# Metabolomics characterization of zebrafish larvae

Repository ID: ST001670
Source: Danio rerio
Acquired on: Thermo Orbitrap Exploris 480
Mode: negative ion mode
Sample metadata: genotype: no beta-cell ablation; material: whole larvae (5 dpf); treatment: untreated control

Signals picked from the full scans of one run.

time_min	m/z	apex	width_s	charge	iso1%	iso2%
2.46	265.157	9.0e4	4	-	-	-
2.46	396.275	8.4e4	9	-	-	-
2.46	298.174	6.0e4	7	-	-	-
2.46	409.236	5.9e4	8	-	-	-
2.46	521.218	5.6e4	5	-	-	-
2.48	311.071	4.8e5	5	1	20	-
2.48	250.959	1.9e5	5	-	-	-
2.48	780.482	1.5e5	6	-	-	-
2.48	395.208	9.3e4	7	-	-	-
2.48	214.145	8.1e4	5	-	-	-
2.48	795.517	7.5e4	14	-	-	-
2.48	240.871	6.7e4	6	-	-	-
2.48	89.612	6.2e4	3	-	-	-
2.48	270.252	6.0e4	12	-	-	-
2.48	315.099	5.4e4	4	-	-	-
2.48	150.042	5.4e4	20	-	-	-
2.49	151.025	5.4e5	6	-	-	-
2.49	152.033	5.4e5	6	-	-	-
2.49	154.033	3.7e5	7	-	-	-
2.49	498.289	3.4e5	5	1	24	-
2.49	407.274	3.1e5	6	1	21	-
2.49	189.007	2.7e5	6	-	-	-
2.49	215.165	2.4e5	5	-	-	-
2.49	151.022	2.4e5	6	-	-	-
2.49	362.164	1.9e5	5	-	-	-
2.49	433.289	1.9e5	6	-	-	-
2.49	92.051	1.9e5	6	-	-	-
2.49	211.055	1.8e5	6	-	-	-
2.49	198.043	1.7e5	9	-	-	-
2.49	270.207	1.6e5	5	-	-	-
2.49	425.182	1.5e5	6	-	-	-
2.49	151.046	1.3e5	7	-	-	-
2.49	505.187	1.2e5	4	-	-	-
2.49	272.060	1.1e5	7	-	-	-
2.49	357.222	1.0e5	6	-	-	-
2.49	373.187	8.9e4	10	-	-	-
2.49	197.082	8.6e4	7	-	-	-
2.49	519.203	7.6e4	3	-	-	-
2.49	287.223	7.4e4	3	-	-	-
2.49	281.097	6.3e4	3	-	-	-
